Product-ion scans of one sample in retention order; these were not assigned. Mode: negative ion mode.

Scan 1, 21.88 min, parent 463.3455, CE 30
# major [over 30%]
59.0140,283.2652
# moderate [10 to 30%]
75.0962,135.8226,207.0072,248.9429,403.3091

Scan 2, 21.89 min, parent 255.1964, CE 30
# major [over 30%]
255.2329
# minor [up to 10%]
255.2042

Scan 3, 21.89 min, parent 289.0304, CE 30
# major [over 30%]
59.0138
# moderate [10 to 30%]
60.0172,204.9733,228.9747
# minor [up to 10%]
61.9883,186.9636,203.9727,229.9821

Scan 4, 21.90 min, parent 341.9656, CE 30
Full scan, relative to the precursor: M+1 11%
# major [over 30%]
112.9855
# moderate [10 to 30%]
61.9882,68.9956
# minor [up to 10%]
59.0138,239.0414,281.0871

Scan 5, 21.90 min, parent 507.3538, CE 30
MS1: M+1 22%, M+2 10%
# major [over 30%]
59.0138
# moderate [10 to 30%]
55.6694,70.0999,106.1655,120.0730,248.3817

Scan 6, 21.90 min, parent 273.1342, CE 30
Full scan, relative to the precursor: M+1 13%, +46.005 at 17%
# major [over 30%]
136.8386,178.8613,233.8987,273.1369

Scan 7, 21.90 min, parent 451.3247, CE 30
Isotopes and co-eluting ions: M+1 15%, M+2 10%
# major [over 30%]
121.0294
# moderate [10 to 30%]
90.8948,175.3895
# minor [up to 10%]
70.4360

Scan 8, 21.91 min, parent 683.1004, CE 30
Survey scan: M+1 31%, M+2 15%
# major [over 30%]
111.5334,124.8380,151.6043,249.6613

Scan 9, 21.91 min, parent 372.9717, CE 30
# major [over 30%]
61.9882
# moderate [10 to 30%]
59.0139,75.8733,143.9914,238.8092,263.3210,283.3143

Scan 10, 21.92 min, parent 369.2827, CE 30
# major [over 30%]
59.0138,99.0090,369.2838
# moderate [10 to 30%]
141.0167,159.9954,198.9769

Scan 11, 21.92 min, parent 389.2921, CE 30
# major [over 30%]
59.0139

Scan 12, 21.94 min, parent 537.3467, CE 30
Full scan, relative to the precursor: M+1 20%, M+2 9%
# major [over 30%]
59.0138,66.0416,132.8466,440.7471,477.3293,505.0374

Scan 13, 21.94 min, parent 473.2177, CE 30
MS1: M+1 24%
# major [over 30%]
50.9471,59.0138,167.9349

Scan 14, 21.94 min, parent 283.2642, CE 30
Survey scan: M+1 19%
# major [over 30%]
283.2643
# minor [up to 10%]
283.1830,283.3471

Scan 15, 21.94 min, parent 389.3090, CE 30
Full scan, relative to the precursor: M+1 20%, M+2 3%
# major [over 30%]
59.0138

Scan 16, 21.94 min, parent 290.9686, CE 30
# major [over 30%]
61.9883
# minor [up to 10%]
59.0138,184.9538

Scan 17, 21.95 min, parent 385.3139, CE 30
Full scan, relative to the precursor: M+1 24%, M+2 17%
# major [over 30%]
65.0474,174.1674,369.2821,385.3105

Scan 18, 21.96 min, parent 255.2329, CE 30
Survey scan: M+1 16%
# major [over 30%]
255.2328
# minor [up to 10%]
255.2036

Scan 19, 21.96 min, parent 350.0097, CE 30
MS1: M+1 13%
# major [over 30%]
59.0139,121.0294
# moderate [10 to 30%]
121.9319,248.2268

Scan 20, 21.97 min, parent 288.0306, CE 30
# major [over 30%]
59.0139
# moderate [10 to 30%]
203.9730,227.9731
# minor [up to 10%]
228.9807

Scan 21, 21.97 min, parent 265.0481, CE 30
# major [over 30%]
121.0296
# moderate [10 to 30%]
235.7463,247.0823

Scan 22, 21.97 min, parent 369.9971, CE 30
# major [over 30%]
59.0139,99.0087,141.0176
# moderate [10 to 30%]
84.9809

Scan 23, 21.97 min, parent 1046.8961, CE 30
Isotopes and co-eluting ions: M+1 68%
# major [over 30%]
261.6656,435.8164,641.7486

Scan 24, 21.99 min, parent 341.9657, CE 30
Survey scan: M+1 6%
# major [over 30%]
112.9855
# moderate [10 to 30%]
61.9885,68.9957
# minor [up to 10%]
158.1654,170.1197

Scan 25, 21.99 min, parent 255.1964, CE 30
# major [over 30%]
255.2329
# minor [up to 10%]
255.2042

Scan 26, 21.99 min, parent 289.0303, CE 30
# major [over 30%]
59.0138
# moderate [10 to 30%]
204.9742,228.9755
# minor [up to 10%]
60.0172,61.9883,186.9631,203.9723,229.9804

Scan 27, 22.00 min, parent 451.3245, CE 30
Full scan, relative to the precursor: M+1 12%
# major [over 30%]
121.0291
# moderate [10 to 30%]
53.6415,63.8644,74.5703,93.8637,109.8114,250.6257,313.7943

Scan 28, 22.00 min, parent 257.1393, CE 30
# major [over 30%]
256.2376,257.1404,257.2395
# moderate [10 to 30%]
257.1055

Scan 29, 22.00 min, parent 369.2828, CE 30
# major [over 30%]
59.0139,99.0087,369.2826
# moderate [10 to 30%]
180.0487,207.2258,358.0594

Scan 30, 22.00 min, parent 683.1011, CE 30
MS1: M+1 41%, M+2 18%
# major [over 30%]
74.0978,77.0240,77.0537,78.9200,83.9953,84.0124,92.9477,106.1410,113.0273,123.9573,144.8566,175.1269,179.0227,181.8731,196.1264,199.7957,232.1210,243.0386,249.2865,249.8626,261.9067,274.0437,309.9554,314.3588,322.7798,326.3406,376.1948,452.8726,456.3178,469.4449,480.7189,554.9999,572.8325,578.8211,602.9510,609.3580

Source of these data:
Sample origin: Caenorhabditis elegans
Instrument: Thermo Orbitrap ID-X Tribrid
Preparation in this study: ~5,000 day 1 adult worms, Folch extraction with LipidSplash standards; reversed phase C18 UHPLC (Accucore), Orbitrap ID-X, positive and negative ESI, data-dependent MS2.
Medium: NGM plates with OP50, 51 mM NaCl
Material: whole worms (day 1 adults)
Genotype: wild type
Method: negative mode lipidomics, C18
Time: day 1 adult
Data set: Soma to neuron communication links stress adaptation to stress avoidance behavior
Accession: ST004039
